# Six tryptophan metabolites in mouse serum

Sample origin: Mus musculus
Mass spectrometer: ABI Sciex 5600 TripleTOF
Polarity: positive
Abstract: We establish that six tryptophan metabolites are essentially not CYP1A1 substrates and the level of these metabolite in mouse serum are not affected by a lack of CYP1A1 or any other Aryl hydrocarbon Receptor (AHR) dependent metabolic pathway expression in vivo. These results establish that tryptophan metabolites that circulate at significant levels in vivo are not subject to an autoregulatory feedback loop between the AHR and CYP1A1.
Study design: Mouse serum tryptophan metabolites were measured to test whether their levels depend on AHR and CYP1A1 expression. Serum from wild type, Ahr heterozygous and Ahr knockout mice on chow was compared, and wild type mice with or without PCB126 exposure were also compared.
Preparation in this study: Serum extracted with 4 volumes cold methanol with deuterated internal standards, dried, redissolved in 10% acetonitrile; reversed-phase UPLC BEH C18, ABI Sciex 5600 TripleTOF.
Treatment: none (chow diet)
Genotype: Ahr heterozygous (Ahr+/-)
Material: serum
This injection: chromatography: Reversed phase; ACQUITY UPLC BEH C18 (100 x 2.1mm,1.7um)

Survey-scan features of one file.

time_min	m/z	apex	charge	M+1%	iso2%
10.49	505.7803	1.4e3	-	-	-
10.49	468.2807	1.4e3	-	-	-
10.49	487.6473	1.1e3	-	-	-
10.49	525.7495	9.1e2	-	-	-
10.49	420.2217	9.0e2	-	-	-
10.49	946.5709	6.1e2	-	-	-
10.49	607.4419	6.0e2	-	-	-
10.49	279.1121	4.4e2	-	-	-
10.53	563.3549	1.2e3	-	-	-
10.58	496.7042	2.1e3	-	-	-
10.58	534.2509	1.5e3	2	59	-
10.58	427.1919	9.8e2	-	-	-
10.58	573.2197	4.9e2	-	-	-
10.62	514.6622	2.1e3	-	-	-
10.62	535.7697	1.9e3	-	-	-
10.62	797.4267	1.5e3	-	-	-
10.62	450.2651	1.4e3	-	-	-
10.62	804.4051	1.3e3	-	-	-
10.62	799.4029	8.8e2	2	144	-
10.62	538.3338	5.0e2	-	-	-
10.66	997.5840	1.8e3	-	-	-
10.66	361.1838	1.6e3	-	-	-
10.66	525.2506	1.5e3	-	-	-
10.66	461.7994	8.6e2	-	-	-
10.71	319.1617	1.5e3	-	-	-
10.71	526.2574	1.3e3	-	-	-
10.71	497.7023	9.6e2	-	-	-
10.75	802.9068	1.3e3	-	-	-
10.79	460.3047	2.1e3	-	-	-
10.79	485.2991	1.0e3	-	-	-
10.79	526.7461	6.1e2	-	-	-
10.79	488.6409	3.5e2	-	-	-
10.84	468.5028	2.1e3	-	-	-
10.84	524.7443	1.6e3	-	-	-
10.84	341.1925	1.6e3	-	-	-
10.84	420.2172	1.3e3	-	-	-
10.84	453.3008	7.9e2	-	-	-
10.88	460.8023	2.3e3	-	-	-
10.88	484.2774	2.0e3	-	-	-
10.88	280.1088	2.0e3	-	-	-
10.88	413.2642	1.7e3	-	-	-
10.88	533.1859	1.5e3	-	-	-
10.88	571.2224	1.5e3	-	-	-
10.88	505.7724	1.4e3	-	-	-
10.88	585.1460	1.2e3	-	-	-
10.88	545.0131	1.0e3	-	-	-
10.88	467.2742	6.8e2	-	-	-
10.88	287.6094	6.5e2	-	-	-
10.88	506.7315	5.1e2	-	-	-
10.88	545.2581	2.1e2	-	-	-
10.92	995.5654	1.7e3	-	-	-
10.92	812.3882	1.4e3	-	-	-
10.92	469.5167	1.3e3	-	-	-
10.92	461.2595	1.2e3	-	-	-
10.92	553.2106	1.2e3	-	-	-
10.92	568.2207	1.0e3	-	-	-
10.92	527.2858	9.4e2	-	-	-
10.92	811.8985	7.7e2	-	-	-
10.92	421.2254	7.4e2	-	-	-
10.92	542.2779	7.2e2	-	-	-
10.92	281.1094	6.8e2	-	-	-
10.92	369.3488	6.3e2	-	-	-
10.97	570.2132	2.0e3	-	-	-
10.97	607.4381	1.9e3	-	-	-
10.97	319.2369	8.8e2	-	-	-
11.01	801.8972	2.3e3	-	-	-
11.01	534.2517	2.0e3	2	46	-
11.01	549.3020	1.9e3	-	-	-
11.01	806.9158	1.8e3	2	71	-
11.01	496.7106	1.8e3	-	-	-
11.01	533.7458	1.7e3	1	54	-
11.01	531.2929	1.7e3	-	-	-
11.01	515.6524	1.5e3	-	-	-
11.01	565.9734	1.1e3	-	-	-
11.01	607.3024	9.5e2	-	-	-
11.01	791.8993	7.9e2	-	-	-
11.01	567.2131	5.9e2	-	-	-
11.05	535.2689	2.1e3	2	57	-
11.05	811.3897	2.0e3	-	-	-
11.05	515.2882	1.2e3	-	-	-
11.05	812.8934	1.1e3	-	-	-
11.05	556.2533	1.1e3	-	-	-
11.05	787.4262	1.1e3	-	-	-
11.05	460.8086	1.0e3	-	-	-
11.05	512.2677	9.7e2	-	-	-
11.05	525.2459	9.1e2	-	-	-
11.05	484.2552	5.7e2	-	-	-
11.10	746.8972	2.1e3	-	-	-
11.10	997.5661	1.5e3	1	55	-
11.10	498.3545	1.4e3	-	-	-
11.10	372.2613	1.2e3	-	-	-
11.10	613.3378	1.2e3	-	-	-
11.10	484.2842	1.1e3	-	-	-
11.10	608.5051	8.5e2	-	-	-
11.10	556.2447	8.3e2	-	-	-
11.10	357.1854	6.1e2	-	-	-
11.10	645.3283	4.5e2	-	-	-
11.14	739.4131	2.4e3	-	-	-
11.14	989.5759	1.9e3	-	-	-
11.14	947.5687	1.8e3	-	-	-
